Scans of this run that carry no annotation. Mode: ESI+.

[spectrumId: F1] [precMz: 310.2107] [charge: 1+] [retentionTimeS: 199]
mz:250.178; h:1.00
mz:251.181; h:0.15
mz:85.029; h:0.11
mz:90.977; h:0.04
mz:60.081; h:0.03
mz:138.084; h:0.03
mz:80.948; h:0.03
mz:140.855; h:0.03
mz:130.169; h:0.03
mz:104.926; h:0.03
//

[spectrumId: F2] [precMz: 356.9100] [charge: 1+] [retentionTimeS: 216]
mz:90.977; h:1.00
mz:220.935; h:0.66
mz:288.922; h:0.30
mz:80.948; h:0.06
mz:82.945; h:0.05
mz:352.897; h:0.05
mz:217.232; h:0.05
mz:213.213; h:0.04
mz:280.877; h:0.04
mz:352.801; h:0.04
//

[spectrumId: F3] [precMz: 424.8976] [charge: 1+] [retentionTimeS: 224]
mz:90.977; h:1.00
mz:220.935; h:0.64
mz:288.923; h:0.31
mz:96.922; h:0.06
mz:83.101; h:0.06
mz:63.918; h:0.05
mz:151.812; h:0.05
mz:322.349; h:0.05
mz:203.873; h:0.05
mz:93.897; h:0.05
mz:93.939; h:0.05
mz:91.053; h:0.05
mz:157.846; h:0.05
mz:131.172; h:0.04
//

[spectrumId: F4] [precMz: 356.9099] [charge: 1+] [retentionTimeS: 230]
mz:90.977; h:1.00
mz:220.935; h:0.63
mz:288.922; h:0.25
mz:91.891; h:0.07
mz:355.006; h:0.05
mz:256.882; h:0.04
mz:124.107; h:0.04
mz:217.892; h:0.04
mz:60.048; h:0.04
//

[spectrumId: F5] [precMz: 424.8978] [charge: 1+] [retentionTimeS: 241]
mz:90.977; h:1.00
mz:220.935; h:0.48
mz:288.922; h:0.26
mz:80.948; h:0.11
mz:332.710; h:0.06
mz:163.182; h:0.06
mz:229.043; h:0.06
mz:280.161; h:0.06
mz:354.723; h:0.05
//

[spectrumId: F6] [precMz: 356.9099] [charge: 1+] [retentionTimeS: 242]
mz:90.977; h:1.00
mz:220.935; h:0.59
mz:288.923; h:0.23
mz:238.946; h:0.04
mz:322.205; h:0.04
mz:88.874; h:0.04
mz:257.777; h:0.03
mz:146.996; h:0.03
mz:184.075; h:0.03
mz:240.091; h:0.03
mz:104.005; h:0.03
mz:121.949; h:0.03
mz:157.078; h:0.03
mz:57.011; h:0.02
//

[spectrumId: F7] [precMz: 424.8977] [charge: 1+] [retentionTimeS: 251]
mz:90.977; h:1.00
mz:220.935; h:0.61
mz:288.922; h:0.33
mz:90.011; h:0.04
mz:173.854; h:0.04
mz:318.751; h:0.04
mz:125.003; h:0.04
mz:205.957; h:0.04
mz:64.978; h:0.04
mz:60.073; h:0.04
//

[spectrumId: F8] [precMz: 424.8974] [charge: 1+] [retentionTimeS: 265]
mz:90.977; h:1.00
mz:220.935; h:0.58
mz:288.923; h:0.40
mz:294.883; h:0.05
mz:80.948; h:0.05
mz:353.780; h:0.05
mz:221.939; h:0.05
mz:314.672; h:0.04
mz:218.950; h:0.04
mz:419.891; h:0.04
mz:109.093; h:0.04
mz:298.078; h:0.04
mz:307.060; h:0.04
mz:139.878; h:0.04
//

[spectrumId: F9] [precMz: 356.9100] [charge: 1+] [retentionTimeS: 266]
mz:90.977; h:1.00
mz:220.935; h:0.80
mz:288.922; h:0.33
mz:151.921; h:0.04
mz:238.113; h:0.03
mz:160.097; h:0.03
mz:245.755; h:0.03
mz:80.948; h:0.03
mz:154.801; h:0.03
mz:160.851; h:0.03
mz:193.938; h:0.03
mz:124.083; h:0.03
mz:126.105; h:0.03
mz:81.957; h:0.03
//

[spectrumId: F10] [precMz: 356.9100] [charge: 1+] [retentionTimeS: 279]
mz:90.977; h:1.00
mz:220.935; h:0.53
mz:288.923; h:0.24
mz:212.102; h:0.04
mz:91.890; h:0.04
mz:297.878; h:0.03
mz:80.948; h:0.03
mz:275.882; h:0.03
mz:333.236; h:0.03
mz:91.893; h:0.03
mz:55.937; h:0.02
mz:50.006; h:0.02
mz:71.027; h:0.02
mz:63.901; h:0.02
//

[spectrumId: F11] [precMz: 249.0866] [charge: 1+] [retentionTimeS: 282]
mz:249.086; h:1.00
mz:90.977; h:0.10
mz:91.891; h:0.08
mz:91.893; h:0.06
mz:123.079; h:0.05
mz:62.982; h:0.05
mz:97.889; h:0.05
mz:210.760; h:0.05
//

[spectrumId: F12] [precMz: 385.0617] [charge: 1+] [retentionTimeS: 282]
mz:249.087; h:1.00
mz:250.090; h:0.19
mz:80.948; h:0.10
mz:90.977; h:0.09
mz:199.911; h:0.06
mz:289.139; h:0.05
mz:184.937; h:0.05
mz:334.290; h:0.05
mz:293.239; h:0.05
mz:113.000; h:0.05
mz:347.125; h:0.05
mz:74.103; h:0.04
mz:76.110; h:0.04
mz:71.943; h:0.04
//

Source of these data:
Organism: Homo sapiens
Instrument: Q Exactive
Material: serum
Project: U19 T1000 Serum Untargeted Metabolomics
MassIVE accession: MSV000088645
